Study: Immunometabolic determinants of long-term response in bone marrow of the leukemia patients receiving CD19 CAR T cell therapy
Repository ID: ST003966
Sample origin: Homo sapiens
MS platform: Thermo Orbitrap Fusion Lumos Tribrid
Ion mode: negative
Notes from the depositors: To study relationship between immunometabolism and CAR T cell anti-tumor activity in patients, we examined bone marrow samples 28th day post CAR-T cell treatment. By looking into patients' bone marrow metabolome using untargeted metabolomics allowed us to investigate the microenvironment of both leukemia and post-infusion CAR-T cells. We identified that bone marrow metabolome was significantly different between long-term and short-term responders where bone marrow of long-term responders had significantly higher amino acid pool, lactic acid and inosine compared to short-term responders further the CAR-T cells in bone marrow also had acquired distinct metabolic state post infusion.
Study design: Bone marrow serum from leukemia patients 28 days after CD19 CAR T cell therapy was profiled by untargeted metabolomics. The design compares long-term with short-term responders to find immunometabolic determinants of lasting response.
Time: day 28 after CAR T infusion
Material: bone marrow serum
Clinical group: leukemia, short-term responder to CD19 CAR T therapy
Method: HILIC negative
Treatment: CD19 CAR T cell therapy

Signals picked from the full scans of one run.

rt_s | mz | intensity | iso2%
45 | 98.9490 | 2.5e5 | -
45 | 272.9897 | 2.2e5 | -
45 | 236.9897 | 1.6e5 | -
45 | 158.9431 | 1.2e5 | -
45 | 241.1810 | 8.0e4 | -
45 | 174.0560 | 7.8e4 | -
45 | 289.0386 | 7.4e5 | -
45 | 280.9523 | 5.1e5 | -
45 | 224.9354 | 3.7e5 | -
45 | 272.9532 | 2.4e5 | -
45 | 481.2996 | 2.3e5 | -
45 | 164.0478 | 1.3e5 | -
45 | 315.0181 | 1.2e5 | -
45 | 327.1636 | 1.2e5 | -
45 | 89.0264 | 1.2e5 | -
45 | 171.0663 | 8.2e4 | -
45 | 166.9937 | 8.2e4 | -
45 | 282.9919 | 7.6e4 | -
46 | 231.0331 | 1.3e6 | -
46 | 271.0280 | 1.1e6 | -
46 | 254.9969 | 7.8e5 | -
46 | 489.2778 | 7.1e5 | -
46 | 222.9740 | 4.7e5 | -
46 | 277.0022 | 4.5e5 | -
46 | 239.0673 | 3.2e5 | -
46 | 299.1323 | 1.9e5 | -
46 | 283.1104 | 1.7e5 | -
46 | 206.9967 | 1.4e5 | -
46 | 355.0496 | 1.4e5 | -
46 | 189.0556 | 1.3e5 | -
46 | 287.0034 | 1.1e5 | -
46 | 127.0401 | 7.4e4 | -
46 | 211.0247 | 1.2e6 | -
46 | 208.9760 | 1.0e6 | -
46 | 210.9470 | 6.4e5 | -
46 | 273.0437 | 5.3e5 | -
46 | 278.9969 | 4.7e5 | -
46 | 137.0607 | 3.8e5 | -
46 | 212.9441 | 3.5e5 | -
46 | 297.0074 | 3.2e5 | -
46 | 149.0607 | 3.0e5 | -
46 | 212.0022 | 2.7e5 | -
46 | 263.0045 | 2.7e5 | -
46 | 305.0337 | 2.6e5 | -
46 | 352.2131 | 2.4e5 | -
46 | 313.0388 | 1.8e5 | -
46 | 311.0595 | 1.7e5 | -
46 | 247.0281 | 1.7e5 | -
46 | 177.0556 | 1.6e5 | -
46 | 344.0057 | 1.6e5 | -
46 | 301.0386 | 1.5e5 | -
46 | 277.0193 | 1.5e5 | -
46 | 244.0284 | 1.4e5 | -
46 | 293.0126 | 1.3e5 | -
46 | 260.9893 | 1.3e5 | -
46 | 341.1791 | 1.3e5 | -
46 | 341.1958 | 1.0e5 | -
46 | 187.0976 | 1.0e5 | -
46 | 249.0074 | 1.0e5 | -
46 | 173.1183 | 8.6e4 | -
46 | 341.0330 | 8.3e4 | -
46 | 155.0714 | 7.7e4 | -
47 | 423.0030 | 9.2e5 | -
47 | 418.9737 | 9.0e5 | -
47 | 135.0451 | 7.9e5 | -
47 | 410.1642 | 6.9e5 | -
47 | 462.9636 | 6.5e5 | -
47 | 255.0332 | 5.8e5 | -
47 | 234.9742 | 3.9e5 | -
47 | 124.0165 | 3.4e5 | -
47 | 193.0505 | 2.2e5 | -
47 | 407.1888 | 2.1e5 | -
47 | 248.9893 | 1.8e5 | -
47 | 301.0022 | 1.8e5 | -
47 | 165.0556 | 1.8e5 | -
47 | 262.9864 | 1.5e5 | -
47 | 408.1491 | 1.3e5 | -
47 | 95.9523 | 9.4e4 | -
47 | 276.0265 | 9.2e4 | -
48 | 297.0438 | 9.6e5 | -
48 | 125.0243 | 8.4e5 | -
48 | 123.0451 | 8.3e5 | -
48 | 307.0282 | 7.8e5 | -
48 | 323.0231 | 6.6e5 | -
48 | 220.9680 | 4.8e5 | -
48 | 406.1330 | 4.6e5 | -
48 | 421.0601 | 3.7e5 | -
48 | 163.0400 | 3.5e5 | -
48 | 249.0227 | 3.4e5 | -
48 | 186.9805 | 2.4e5 | -
48 | 339.0542 | 1.8e5 | -
48 | 313.0018 | 1.7e5 | -
48 | 123.0087 | 1.3e5 | -
48 | 321.0436 | 1.3e5 | -
48 | 376.0862 | 9.3e4 | -
48 | 303.0180 | 8.2e4 | -
48 | 287.0231 | 1.3e6 | -
48 | 221.0091 | 5.9e5 | -
48 | 318.9798 | 5.6e5 | -
48 | 253.0176 | 4.9e5 | -
48 | 309.0439 | 4.8e5 | -
48 | 256.9762 | 4.4e5 | -
48 | 178.9479 | 4.3e5 | -
48 | 395.1899 | 4.0e5 | -
48 | 110.9757 | 1.8e5 | -
48 | 218.0128 | 1.8e5 | -
48 | 217.0868 | 8.5e4 | -
49 | 261.0073 | 8.1e5 | -
49 | 350.0705 | 5.3e5 | -
49 | 215.0382 | 4.1e5 | -
49 | 396.1484 | 2.9e5 | -
49 | 108.0216 | 2.9e5 | -
49 | 268.9429 | 2.5e5 | -
49 | 247.0088 | 1.2e5 | -
49 | 288.9116 | 1.2e5 | -
49 | 291.0182 | 1.2e5 | -
49 | 351.0181 | 1.1e5 | -
49 | 292.9797 | 1.1e5 | -
49 | 239.0020 | 7.6e5 | -
49 | 269.0458 | 6.1e5 | -
49 | 268.0285 | 3.6e5 | -
49 | 270.9917 | 3.5e5 | -
49 | 295.0274 | 3.3e5 | -
49 | 203.0713 | 3.0e5 | -
49 | 233.0455 | 2.5e5 | -
49 | 281.0119 | 2.4e5 | -
49 | 244.9760 | 1.1e5 | -
49 | 135.8948 | 9.1e4 | -
50 | 377.0701 | 1.2e6 | -
50 | 161.0244 | 1.1e6 | -
50 | 112.9880 | 7.1e5 | -
50 | 230.0128 | 3.5e5 | -
50 | 325.0380 | 2.5e5 | -
50 | 353.0340 | 1.5e5 | -
50 | 148.0530 | 1.1e6 | -
50 | 397.0039 | 1.1e6 | -
50 | 212.0023 | 8.6e5 | -
50 | 134.8946 | 8.4e5 | -
50 | 176.9862 | 5.7e5 | -
50 | 286.9322 | 4.8e5 | -
50 | 180.8828 | 4.4e5 | -
50 | 439.0145 | 2.8e5 | -
50 | 136.8917 | 2.5e5 | -
50 | 263.0227 | 1.8e5 | -
51 | 361.0060 | 1.1e6 | -
51 | 266.9638 | 1.1e6 | -
51 | 227.0020 | 9.5e5 | -
51 | 80.9652 | 5.6e5 | -
51 | 272.9168 | 5.2e5 | -
51 | 81.9531 | 4.9e5 | -
51 | 173.3038 | 3.9e5 | -
51 | 171.9839 | 3.7e5 | -
51 | 378.0326 | 2.8e5 | -
51 | 111.9472 | 2.6e5 | -
51 | 92.0263 | 1.9e5 | -
52 | 505.3363 | 5.0e5 | -
52 | 172.6794 | 3.6e5 | -
52 | 364.0170 | 3.5e5 | -
52 | 411.1849 | 3.4e5 | -
52 | 213.0039 | 2.4e5 | -
52 | 177.8881 | 1.9e5 | -
52 | 135.0088 | 3.5e5 | -
52 | 195.0666 | 2.3e5 | -
52 | 392.0484 | 1.9e5 | -
52 | 367.0131 | 1.4e5 | -
53 | 373.1328 | 4.0e5 | -
53 | 246.9918 | 8.4e5 | -
53 | 199.8812 | 5.3e5 | -
53 | 158.9012 | 3.7e5 | -
53 | 392.1177 | 3.3e5 | -
53 | 162.9826 | 3.3e5 | -
53 | 178.8804 | 3.1e5 | -
53 | 287.8362 | 1.9e5 | -
53 | 155.9063 | 1.5e5 | -
54 | 441.0303 | 4.5e5 | -
54 | 359.0811 | 2.0e5 | -
54 | 286.9563 | 1.7e5 | -
54 | 299.0251 | 1.1e5 | -
54 | 250.1449 | 1.2e6 | -
54 | 367.2643 | 1.2e6 | -
54 | 429.1081 | 7.3e5 | -
54 | 481.2998 | 5.4e5 | -
54 | 366.1018 | 4.8e5 | -
54 | 273.8508 | 2.5e5 | -
54 | 166.0407 | 2.0e5 | -
54 | 370.9676 | 1.3e5 | -
54 | 384.9463 | 1.0e5 | -
54 | 256.9765 | 7.9e4 | -
55 | 491.2841 | 1.3e6 | -
55 | 311.9748 | 9.1e5 | -
55 | 315.1369 | 5.4e5 | -
55 | 149.0097 | 3.9e5 | -
55 | 443.2480 | 3.5e5 | -
55 | 391.1797 | 3.3e5 | -
55 | 357.2073 | 2.3e5 | -
55 | 232.9759 | 1.7e5 | -
55 | 242.0128 | 1.4e5 | -
55 | 216.8537 | 1.2e5 | -
55 | 179.0711 | 1.2e5 | -
55 | 317.0338 | 8.6e4 | -
